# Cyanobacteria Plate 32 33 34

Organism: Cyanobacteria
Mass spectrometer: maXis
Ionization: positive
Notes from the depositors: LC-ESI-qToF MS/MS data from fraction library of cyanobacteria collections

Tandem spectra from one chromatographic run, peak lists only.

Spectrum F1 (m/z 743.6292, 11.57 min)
743.628 100
380.316 94
741.614 40
381.318 21
116.071 15
439.387 14
440.391 9
265.250 5
336.325 4
563.373 4
382.327 3
334.308 3
651.426 3
175.138 3
111.116 3
282.283 3
97.066 3
607.398 2

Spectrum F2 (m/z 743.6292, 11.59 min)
743.628 100
380.316 83
741.613 46
381.319 24
116.071 18
439.391 15
265.251 7
440.391 7
334.307 4
665.451 4
336.324 4
149.133 4
381.374 3
549.359 3
247.241 3
709.470 3
115.073 3
117.073 3

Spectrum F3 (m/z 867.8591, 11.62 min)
593.276 100
533.255 52
592.269 47
594.279 21
534.258 11
204.124 4
867.855 4
505.329 4
117.091 4
115.075 3
709.470 3
621.414 3
433.271 3
781.524 3
607.402 3
175.130 3
591.260 3
389.251 3

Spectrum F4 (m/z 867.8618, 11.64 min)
593.278 100
592.270 41
533.256 36
594.280 19
534.259 10
233.172 4
117.090 3
563.378 3
549.359 3
781.526 2
607.403 2
723.489 2
157.119 2

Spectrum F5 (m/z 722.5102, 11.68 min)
685.436 100
686.437 14
722.509 14
495.266 6
549.356 6
663.448 5
208.134 5
607.407 4
563.370 4
637.414 4
562.359 4
173.117 4
535.343 4
720.619 4
635.401 3
389.246 3
695.465 3
491.313 3

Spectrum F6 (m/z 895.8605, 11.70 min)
539.241 100
893.556 59
540.246 44
615.258 18
541.250 12
616.265 10
583.231 7
665.441 7
233.174 6
709.536 6
893.721 6
175.134 6
614.245 6
230.140 5
433.284 5
172.109 5
491.317 5
453.286 5

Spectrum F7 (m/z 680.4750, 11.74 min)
663.451 100
495.266 72
664.456 52
439.203 34
496.268 30
551.328 21
678.514 11
677.500 11
665.461 11
607.391 9
435.278 8
608.404 6
383.140 6
677.612 5
440.201 5
441.213 5
497.356 4
389.251 4

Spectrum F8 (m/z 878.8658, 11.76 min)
874.582 100
875.587 57
595.277 48
594.276 29
596.282 25
876.620 24
781.532 21
175.131 20
825.547 18
161.116 18
621.419 18
723.491 16
549.354 15
665.440 14
576.380 14
173.117 14
117.096 13
389.246 13

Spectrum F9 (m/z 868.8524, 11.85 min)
593.280 100
533.258 76
592.271 73
594.281 41
534.259 19
595.283 4
459.218 3
519.240 2

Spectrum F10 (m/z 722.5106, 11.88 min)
685.439 100
482.388 27
720.619 25
686.434 15
722.506 15
381.316 12
663.453 11
344.203 9
664.460 8
439.212 8
505.335 8
719.625 8
273.855 8
484.394 7
175.134 6
607.409 6
159.129 6
551.338 6

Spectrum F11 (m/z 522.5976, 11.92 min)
522.597 100
270.318 11

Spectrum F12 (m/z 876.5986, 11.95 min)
872.578 100
873.581 57
593.273 23
594.279 23
874.583 14
534.258 10
595.281 9
533.255 7
871.573 6
592.266 4
535.257 3

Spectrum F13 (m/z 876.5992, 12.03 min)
872.578 100
873.581 73
594.280 29
593.274 25
874.581 17
534.258 12
595.282 10
871.574 6
533.256 6
592.268 5
535.263 3
596.282 2

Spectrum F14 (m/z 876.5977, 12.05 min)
872.577 100
873.580 66
594.277 25
593.272 22
874.581 16
534.257 11
595.279 9
533.253 7
592.268 7
871.573 6
535.258 4
596.282 3
175.134 2

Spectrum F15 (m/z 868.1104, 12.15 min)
593.276 100
533.255 55
592.267 49
594.281 20
534.260 13
868.105 6
865.510 6
737.498 6
781.528 5
723.489 5
447.290 5
389.249 5
621.424 5
231.157 5
117.092 5
173.118 5
482.314 5
547.353 4

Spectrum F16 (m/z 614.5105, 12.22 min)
614.511 100
362.232 15
472.378 9
612.548 8
611.540 8
307.307 6

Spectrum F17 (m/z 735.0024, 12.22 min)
732.578 100
494.349 16
723.485 15
175.133 15
495.353 14
433.280 13
476.345 12
563.372 11
179.117 11
651.430 11
475.379 11
620.408 11
236.152 11
709.488 11
447.284 10
115.076 10
665.444 10
598.410 10

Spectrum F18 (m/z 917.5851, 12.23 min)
917.582 100
551.263 67
552.271 64
640.285 21
607.248 19
639.280 15
553.273 14
254.100 14
831.568 11
724.484 10
607.412 10
313.193 9
563.379 9
665.453 9
811.541 9
839.574 8
580.265 8
447.297 8

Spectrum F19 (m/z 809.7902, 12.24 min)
117.092 100
175.133 87
807.299 77
576.385 72
607.402 72
781.523 67
311.288 66
179.116 65
680.470 64
232.165 61
563.377 60
737.508 59
115.077 59
389.254 56
679.461 56
161.114 55
807.571 54
496.321 54

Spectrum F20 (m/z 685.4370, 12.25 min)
685.436 100
682.564 6
142.938 4
383.140 4
664.438 3
683.426 3
496.260 3
448.364 3
505.330 3
683.586 3
682.616 3
550.362 3
491.322 2
621.409 2
651.434 2
619.416 2
620.413 2

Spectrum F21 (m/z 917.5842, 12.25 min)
551.266 100
917.582 83
552.270 51
553.274 25
639.282 18
579.261 16
830.569 11
607.253 11
161.118 9
638.258 7
723.493 7
679.455 7
640.285 6
781.534 6
607.409 6
608.272 6
795.547 6
373.231 6

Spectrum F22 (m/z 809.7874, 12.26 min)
679.453 100
737.509 93
808.056 84
97.063 75
709.464 75
806.555 74
175.133 70
447.298 70
671.459 70
807.565 70
781.555 69
723.485 68
807.060 64
215.150 64
807.306 63
721.482 63
583.383 62
807.962 62

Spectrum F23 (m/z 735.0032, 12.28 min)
732.576 100
495.346 16
494.352 16
569.381 15
549.360 13
474.375 13
491.314 13
236.150 12
607.413 11
460.305 11
424.268 11
115.075 11
117.092 10
568.877 10
433.271 10
593.391 9
206.147 9
679.464 9

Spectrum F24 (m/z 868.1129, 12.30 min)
593.277 100
533.256 42
592.268 35
594.282 22
723.488 11
117.090 11
447.295 9
665.440 9
865.511 9
549.362 9
868.116 9
157.121 8
175.134 7
491.317 7
233.174 7
173.117 7
679.463 7
656.432 7

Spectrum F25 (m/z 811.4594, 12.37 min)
811.459 100
583.251 30
555.223 22
808.304 14
505.334 13
584.258 11
491.328 11
808.791 10
556.224 10
809.284 8
808.560 8
270.987 8
809.524 7
117.092 7
447.295 7
549.359 7
115.077 7
809.041 7

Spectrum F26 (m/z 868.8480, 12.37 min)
593.275 100
533.254 50
592.267 48
594.277 21
534.257 14
621.417 6
607.401 5
665.446 4
595.281 4
866.664 4
781.523 4
520.241 3
565.281 3
175.133 3
622.422 3
709.470 3
563.379 3
782.540 3

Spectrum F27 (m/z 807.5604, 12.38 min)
505.331 100
665.444 96
781.531 80
621.415 72
173.117 71
549.362 68
680.463 65
805.056 65
651.431 63
657.928 63
804.803 62
709.472 62
737.501 54
803.564 54
368.244 54
563.371 54
547.372 51
591.385 50

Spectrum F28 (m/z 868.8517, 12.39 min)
593.276 100
533.254 57
592.269 40
594.279 25
534.258 12
723.484 4
595.279 4
621.417 3
607.403 3
679.456 3
737.498 3
505.333 3
535.262 3
117.091 3
781.523 3
666.450 3
868.848 2
866.580 2

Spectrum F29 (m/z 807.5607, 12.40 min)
175.132 100
115.075 58
679.456 54
402.762 51
723.491 49
117.091 48
563.379 47
504.332 46
505.336 44
389.252 42
173.115 41
548.355 41
804.792 40
798.499 40
621.421 39
453.288 39
695.458 38
157.123 37

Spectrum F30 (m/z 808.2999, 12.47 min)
679.465 100
583.253 82
447.286 72
175.132 72
723.493 72
505.328 71
117.090 69
606.408 64
726.458 61
593.384 58
97.063 57
563.369 55
737.503 55
767.513 54
806.793 53
547.353 52
186.123 51
116.079 51

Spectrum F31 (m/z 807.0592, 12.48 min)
621.418 100
804.536 99
173.117 80
679.453 67
737.509 61
425.274 55
549.364 54
115.072 51
526.356 49
157.105 48
707.476 48
789.017 48
795.543 48
803.619 46
233.173 45
460.308 45
399.227 44
804.621 44

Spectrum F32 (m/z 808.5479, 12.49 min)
808.553 100
117.093 59
186.123 55
562.366 54
737.494 54
679.459 52
175.137 49
161.117 44
447.291 43
389.252 39
767.508 38
208.139 36
505.338 36
583.257 36
233.172 34
157.102 34
642.419 34
723.483 34
